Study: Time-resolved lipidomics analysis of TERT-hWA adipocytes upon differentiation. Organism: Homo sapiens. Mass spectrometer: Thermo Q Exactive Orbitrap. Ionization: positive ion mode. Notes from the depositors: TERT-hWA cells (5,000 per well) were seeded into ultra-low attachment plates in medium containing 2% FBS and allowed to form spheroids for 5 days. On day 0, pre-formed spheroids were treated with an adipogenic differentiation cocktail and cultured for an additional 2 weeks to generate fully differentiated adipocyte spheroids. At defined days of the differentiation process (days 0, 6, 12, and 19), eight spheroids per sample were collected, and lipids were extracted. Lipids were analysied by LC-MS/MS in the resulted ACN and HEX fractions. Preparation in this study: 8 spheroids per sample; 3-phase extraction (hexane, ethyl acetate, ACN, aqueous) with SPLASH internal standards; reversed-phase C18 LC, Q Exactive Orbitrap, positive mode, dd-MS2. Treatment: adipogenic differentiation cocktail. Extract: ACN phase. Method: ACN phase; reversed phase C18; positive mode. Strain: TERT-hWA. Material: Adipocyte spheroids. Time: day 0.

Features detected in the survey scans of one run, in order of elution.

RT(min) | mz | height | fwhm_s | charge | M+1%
27.29 | 429.8441 | 5.0e4 | 16 | - | -
27.33 | 553.1984 | 8.9e4 | 727 | - | -
27.33 | 264.9101 | 7.6e4 | 279 | - | -
27.33 | 380.2285 | 7.2e4 | 289 | - | -
27.33 | 360.2377 | 6.5e4 | 64 | - | -
27.33 | 555.1773 | 6.0e4 | 154 | - | -
27.38 | 281.2477 | 1.5e5 | 866 | - | -
27.38 | 299.2583 | 9.6e4 | 690 | - | -
27.38 | 271.2271 | 7.5e4 | 677 | - | -
27.38 | 261.1312 | 5.5e4 | 53 | - | -
27.42 | 290.1602 | 1.2e5 | 510 | - | -
27.42 | 433.3318 | 1.2e5 | 504 | - | -
27.42 | 315.1499 | 8.4e4 | 603 | - | -
27.42 | 702.5371 | 7.6e4 | 911 | - | -
27.42 | 308.1709 | 5.0e4 | 24 | - | -
27.42 | 263.0818 | 4.6e4 | 16 | - | -
27.47 | 428.1994 | 1.6e5 | 706 | - | -
27.47 | 313.2739 | 1.1e5 | 589 | - | -
27.47 | 278.1317 | 9.7e4 | 600 | - | -
27.47 | 310.2230 | 8.7e4 | 936 | - | -
27.47 | 297.2792 | 7.7e4 | 366 | - | -
27.47 | 311.2947 | 6.0e4 | 90 | - | -
27.47 | 367.2103 | 5.5e4 | 74 | - | -
27.47 | 384.3477 | 5.5e4 | 24 | - | -
27.47 | 307.1893 | 5.5e4 | 72 | - | -
27.47 | 341.2672 | 4.9e4 | 27 | - | -
27.47 | 371.8850 | 4.3e4 | 24 | - | -
27.51 | 422.2904 | 9.0e4 | 871 | - | -
27.51 | 407.2795 | 7.3e4 | 422 | - | -
27.51 | 374.3269 | 6.5e4 | 93 | - | -
27.51 | 594.6025 | 6.2e4 | 85 | - | -
27.56 | 253.1419 | 1.2e5 | 760 | - | -
27.56 | 571.4618 | 1.1e5 | 805 | - | -
27.56 | 278.1602 | 5.0e4 | 53 | - | -
27.60 | 285.9649 | 1.1e5 | 406 | - | -
27.60 | 317.3054 | 9.8e4 | 752 | - | -
27.60 | 326.2689 | 9.5e4 | 719 | - | -
27.60 | 347.8904 | 8.4e4 | 228 | - | -
27.60 | 425.9070 | 6.9e4 | 329 | - | -
27.60 | 297.2059 | 6.2e4 | 61 | - | -
27.60 | 353.2303 | 6.0e4 | 95 | - | -
27.60 | 364.1754 | 5.5e4 | 27 | - | -
27.60 | 365.3459 | 4.5e4 | 29 | - | -
27.64 | 364.2335 | 9.7e4 | 478 | - | -
27.64 | 628.1939 | 6.2e4 | 196 | - | -
27.69 | 330.1701 | 9.9e4 | 491 | - | -
27.69 | 273.1390 | 5.4e4 | 50 | - | -
27.73 | 380.2799 | 1.5e5 | 528 | - | -
27.73 | 257.1903 | 1.4e5 | 587 | - | -
27.73 | 366.2642 | 1.2e5 | 547 | - | -
27.73 | 615.4881 | 8.9e4 | 738 | - | -
27.73 | 274.1886 | 7.9e4 | 706 | - | -
27.73 | 283.1755 | 7.3e4 | 337 | - | -
27.73 | 253.1207 | 6.0e4 | 21 | - | -
27.73 | 256.1622 | 5.3e4 | 21 | - | -
27.78 | 289.9318 | 1.4e5 | 289 | - | -
27.78 | 306.1914 | 8.2e4 | 797 | - | -
27.78 | 560.4236 | 6.3e4 | 138 | - | -
27.78 | 355.1733 | 5.7e4 | 122 | - | -
27.78 | 666.6881 | 5.3e4 | 34 | - | -
27.82 | 288.1808 | 1.2e5 | 1048 | - | -
27.82 | 386.9190 | 7.2e4 | 196 | - | -
27.82 | 355.2821 | 6.3e4 | 69 | - | -
27.86 | 335.2215 | 1.4e5 | 674 | - | -
27.86 | 338.2322 | 8.9e4 | 587 | - | -
27.86 | 322.8686 | 6.7e4 | 82 | - | -
27.86 | 276.2618 | 6.0e4 | 42 | - | -
27.86 | 284.2222 | 5.6e4 | 35 | - | -
27.86 | 638.6568 | 5.4e4 | 114 | - | -
27.91 | 613.1838 | 8.7e4 | 305 | - | -
27.91 | 563.3708 | 7.0e4 | 382 | - | -
27.91 | 257.2114 | 6.6e4 | 98 | - | -
27.91 | 300.1810 | 6.2e4 | 340 | - | -
27.91 | 290.9525 | 5.9e4 | 37 | - | -
27.91 | 292.1757 | 5.8e4 | 130 | - | -
27.91 | 585.4771 | 5.3e4 | 45 | - | -
27.95 | 356.2795 | 1.5e5 | 589 | - | -
27.95 | 260.1860 | 1.5e5 | 744 | - | -
27.95 | 320.8716 | 1.1e5 | 162 | - | -
27.95 | 750.5594 | 9.3e4 | 496 | - | -
27.95 | 286.2743 | 4.8e4 | 19 | - | -
27.95 | 378.3213 | 4.7e4 | 29 | - | -
28.00 | 448.3509 | 7.8e4 | 493 | - | -
28.00 | 388.8594 | 7.5e4 | 236 | - | -
28.00 | 304.2124 | 5.7e4 | 42 | - | -
28.00 | 659.5141 | 5.2e4 | 82 | - | -
28.00 | 290.2774 | 5.1e4 | 11 | - | -
28.00 | 285.2060 | 4.9e4 | 40 | - | -
28.00 | 402.3582 | 4.9e4 | 53 | - | -
28.04 | 332.2067 | 1.3e5 | 685 | - | -
28.04 | 389.3465 | 7.9e4 | 626 | - | -
28.04 | 276.1809 | 7.6e4 | 417 | - | -
28.04 | 665.4614 | 7.3e4 | 496 | - | -
28.04 | 303.9852 | 6.8e4 | 345 | - | -
28.04 | 291.8717 | 6.3e4 | 143 | - | -
28.04 | 329.1952 | 5.4e4 | 16 | - | -
28.04 | 307.3042 | 5.0e4 | 27 | - | -
28.04 | 365.1934 | 4.6e4 | 29 | - | -
28.09 | 288.2254 | 8.9e4 | 507 | - | -
28.09 | 268.1992 | 6.3e4 | 95 | - | -
28.09 | 460.3061 | 5.3e4 | 24 | - | -
28.09 | 409.9181 | 5.1e4 | 29 | - | -
28.13 | 293.1962 | 8.7e4 | 1077 | - | -
28.13 | 359.8592 | 8.3e4 | 265 | - | -
28.13 | 441.2107 | 6.9e4 | 380 | - | -
28.13 | 538.1464 | 6.6e4 | 82 | - | -
28.17 | 479.3936 | 1.1e5 | 478 | - | -
28.17 | 531.4779 | 8.2e4 | 358 | - | -
28.17 | 391.2583 | 6.5e4 | 658 | - | -
28.17 | 311.2948 | 6.0e4 | 21 | - | -
28.22 | 309.2275 | 1.2e5 | 1114 | - | -
28.22 | 277.1417 | 1.2e5 | 632 | - | -
28.22 | 462.1471 | 1.0e5 | 170 | - | -
28.22 | 368.2925 | 8.8e4 | 388 | - | -
28.22 | 349.2372 | 6.9e4 | 379 | - | -
28.22 | 332.8401 | 6.1e4 | 148 | - | -
28.22 | 405.2638 | 5.0e4 | 37 | - | -
28.22 | 334.8373 | 5.0e4 | 27 | - | -
28.22 | 323.1822 | 5.0e4 | 21 | - | -
28.22 | 400.2490 | 4.5e4 | 27 | - | -
28.26 | 439.3830 | 1.6e5 | 805 | - | -
28.26 | 450.3584 | 1.5e5 | 568 | - | -
28.26 | 311.1844 | 1.0e5 | 719 | - | -
28.26 | 478.1789 | 9.6e4 | 661 | - | -
28.26 | 357.9194 | 7.0e4 | 366 | - | -
28.26 | 353.1941 | 6.9e4 | 143 | - | -
28.26 | 387.1361 | 6.3e4 | 98 | - | -
28.26 | 263.1634 | 4.7e4 | 32 | - | -
28.31 | 253.1050 | 7.5e4 | 478 | - | -
28.31 | 774.2739 | 6.7e4 | 50 | - | -
28.31 | 257.1749 | 6.2e4 | 307 | - | -
28.31 | 280.1756 | 5.3e4 | 141 | - | -
28.31 | 344.2067 | 4.9e4 | 40 | - | -
28.35 | 352.3062 | 1.3e5 | 1157 | - | -
28.35 | 465.3777 | 8.2e4 | 754 | - | -
28.35 | 513.3718 | 7.3e4 | 308 | - | -
28.35 | 672.5263 | 6.6e4 | 74 | - | -
28.35 | 389.1124 | 5.5e4 | 130 | - | -
28.35 | 334.3318 | 5.4e4 | 19 | - | -
28.35 | 291.1569 | 5.0e4 | 58 | - | -
28.35 | 520.4377 | 4.9e4 | 29 | - | -
28.35 | 284.3315 | 4.7e4 | 24 | - | -
28.35 | 306.2641 | 4.6e4 | 16 | - | -
28.35 | 258.2068 | 4.6e4 | 29 | - | -
28.40 | 483.4094 | 1.5e5 | 1061 | - | -
28.40 | 320.2071 | 1.1e5 | 549 | - | -
28.40 | 372.0663 | 5.3e4 | 19 | - | -
28.44 | 285.2427 | 9.1e4 | 706 | - | -
28.44 | 334.2953 | 6.0e4 | 74 | - | -
28.44 | 290.9526 | 5.6e4 | 16 | - | -
28.44 | 389.2687 | 5.0e4 | 32 | - | -
28.44 | 338.3421 | 4.8e4 | 21 | - | -
28.48 | 400.8280 | 9.0e4 | 682 | - | -
28.48 | 480.1585 | 7.6e4 | 903 | - | -
28.48 | 326.2544 | 6.7e4 | 361 | - | -
28.48 | 476.4191 | 6.7e4 | 48 | - | -
28.48 | 334.8372 | 6.2e4 | 16 | - | -
28.48 | 468.8725 | 5.5e4 | 45 | - | -
28.48 | 305.1721 | 4.8e4 | 29 | - | -
28.53 | 332.0059 | 1.0e5 | 568 | - | -
28.53 | 337.2351 | 9.6e4 | 960 | - | -
28.53 | 336.2383 | 6.1e4 | 90 | - | -
28.57 | 314.1963 | 1.4e5 | 885 | - | -
28.57 | 262.1653 | 1.2e5 | 887 | - | -
28.57 | 416.3742 | 6.6e4 | 74 | - | -
28.57 | 391.3112 | 6.0e4 | 236 | - | -
28.57 | 330.1912 | 5.4e4 | 32 | - | -
28.66 | 299.1850 | 5.9e4 | 19 | - | -
28.70 | 306.2427 | 5.9e4 | 93 | - | -
28.70 | 439.8725 | 4.5e4 | 13 | - | -
28.75 | 295.2269 | 1.0e5 | 749 | - | -
28.75 | 372.0665 | 5.7e4 | 16 | - | -
28.75 | 560.4239 | 5.7e4 | 32 | - | -
28.75 | 329.2109 | 5.3e4 | 40 | - | -
28.75 | 325.2926 | 5.1e4 | 19 | - | -
28.79 | 281.1653 | 1.3e5 | 608 | - | -
28.79 | 348.2021 | 7.3e4 | 207 | - | -
28.79 | 392.2288 | 6.9e4 | 475 | - | -
28.79 | 594.6025 | 5.4e4 | 26 | - | -
28.79 | 285.2061 | 4.7e4 | 19 | - | -
28.84 | 554.1767 | 1.3e5 | 717 | 1 | 46
28.84 | 269.1749 | 1.2e5 | 706 | - | -
28.84 | 765.5785 | 1.2e5 | 475 | - | -
28.84 | 646.4601 | 6.2e4 | 135 | - | -
28.84 | 322.8687 | 5.9e4 | 64 | - | -
28.84 | 284.3315 | 5.2e4 | 21 | - | -
28.84 | 307.2252 | 4.6e4 | 26 | - | -
28.88 | 286.2016 | 7.7e4 | 1064 | - | -
28.88 | 268.1992 | 6.1e4 | 61 | - | -
28.88 | 387.1361 | 6.0e4 | 82 | - | -
28.88 | 300.2169 | 6.0e4 | 93 | - | -
28.88 | 307.1521 | 5.5e4 | 48 | - | -
28.88 | 323.1822 | 5.0e4 | 40 | - | -
28.88 | 410.9402 | 4.8e4 | 24 | - | -
28.93 | 279.1802 | 6.7e4 | 528 | - | -
28.93 | 585.4502 | 6.5e4 | 286 | - | -
28.93 | 352.2339 | 6.3e4 | 281 | - | -
28.93 | 555.4664 | 6.2e4 | 95 | - | -
28.97 | 420.2601 | 7.9e4 | 597 | - | -
28.97 | 585.4764 | 5.6e4 | 66 | - | -
